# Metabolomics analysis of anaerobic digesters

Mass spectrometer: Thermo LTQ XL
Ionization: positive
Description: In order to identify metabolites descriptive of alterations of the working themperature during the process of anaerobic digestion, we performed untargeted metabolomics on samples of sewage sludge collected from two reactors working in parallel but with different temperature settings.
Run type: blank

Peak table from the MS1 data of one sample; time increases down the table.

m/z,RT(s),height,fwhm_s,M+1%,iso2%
130.058,1240,7.4e3,4,-,-
164.106,1240,7.8e4,6,-,-
286.106,1240,2.1e4,14,-,-
306.264,1241,7.1e3,15,-,-
194.117,1241,6.6e3,9,-,-
81.988,1242,2.6e4,30,-,-
286.119,1242,2.6e4,9,-,-
164.140,1242,1.4e4,8,-,-
89.071,1242,8.4e3,6,-,-
164.086,1242,6.9e3,11,-,-
77.004,1242,5.6e3,6,-,-
268.097,1243,2.4e4,19,-,-
124.095,1243,1.1e4,10,-,-
553.207,1244,6.9e3,13,-,-
164.128,1245,9.5e3,18,-,-
100.112,1245,8.5e3,5,-,-
130.159,1246,3.6e5,24,-,-
164.171,1246,2.8e4,233,-,-
98.975,1246,7.7e3,9,-,-
114.893,1246,6.9e3,15,-,-
288.117,1247,2.0e4,39,-,-
256.973,1247,7.1e3,7,-,-
402.047,1247,6.4e3,7,-,-
243.287,1249,6.7e3,14,-,-
571.220,1249,8.7e3,15,-,-
289.113,1250,1.1e4,16,-,-
164.049,1251,2.5e4,170,-,-
288.117,1251,1.7e4,15,-,-
241.049,1251,9.7e3,31,-,-
158.154,1251,9.4e3,6,-,-
399.999,1251,8.6e3,5,-,-
164.137,1251,7.4e3,7,-,-
553.208,1251,6.2e3,10,-,-
77.004,1251,5.8e3,13,-,-
523.301,1251,5.8e3,5,-,-
269.100,1251,5.7e3,18,-,-
192.141,1252,7.9e4,158,-,-
164.141,1252,9.8e3,7,-,-
204.995,1252,9.6e3,5,-,-
455.347,1252,8.5e3,27,-,-
286.121,1253,2.7e4,26,-,-
277.105,1253,6.1e3,5,-,-
164.106,1254,1.1e5,14,-,-
286.106,1254,2.6e4,12,-,-
130.058,1254,5.6e3,11,-,-
155.154,1255,9.9e3,27,-,-
286.129,1255,9.6e3,4,-,-
324.061,1255,6.8e3,8,-,-
286.107,1256,2.7e4,6,-,-
330.336,1257,7.8e3,9,-,-
406.202,1257,7.3e3,19,-,-
80.993,1257,6.2e3,8,-,-
206.120,1257,6.1e3,9,-,-
56.049,1257,5.7e3,6,-,-
165.965,1257,5.7e3,14,-,-
146.093,1258,2.4e4,15,-,-
139.990,1258,6.0e3,12,-,-
104.107,1259,1.0e4,25,-,-
180.978,1259,9.7e3,12,-,-
204.995,1259,6.3e3,5,-,-
286.099,1259,9.9e3,13,-,-
95.024,1259,6.6e3,5,-,-
224.128,1259,5.6e3,15,-,-
77.071,1260,1.2e4,30,-,-
164.113,1261,1.0e5,10,-,-
166.113,1261,2.2e4,66,-,-
164.140,1261,1.9e4,15,-,-
81.044,1261,9.6e3,6,-,-
218.996,1261,9.6e3,5,-,-
114.893,1261,7.3e3,4,-,-
447.641,1261,6.7e3,12,-,-
163.623,1261,5.4e3,15,-,-
140.001,1262,1.5e5,24,-,-
112.895,1263,2.1e4,32,-,-
124.095,1263,1.2e4,13,-,-
164.130,1263,1.1e4,17,-,-
306.263,1263,9.4e3,52,-,-
286.130,1263,8.6e3,10,-,-
164.106,1264,8.3e4,8,-,-
214.083,1264,6.5e3,15,-,-
268.098,1266,1.5e4,7,-,-
146.094,1266,1.2e4,9,-,-
59.066,1266,5.9e3,10,-,-
164.599,1266,5.8e3,6,-,-
325.069,1267,2.0e4,11,-,-
194.671,1267,8.4e3,88,-,-
553.207,1267,8.0e3,7,-,-
269.102,1267,6.8e3,9,-,-
274.274,1267,5.7e3,7,-,-
130.159,1267,3.0e5,26,-,-
158.996,1267,4.2e4,17,-,-
435.251,1267,7.6e3,45,-,-
270.094,1267,6.0e3,7,-,-
166.106,1268,2.9e5,14,-,-
358.368,1268,1.6e4,8,-,-
212.087,1268,1.5e4,12,-,-
158.153,1268,1.1e4,9,-,-
204.994,1268,8.8e3,20,-,-
164.134,1268,8.7e3,10,-,-
151.096,1269,1.2e4,44,-,-
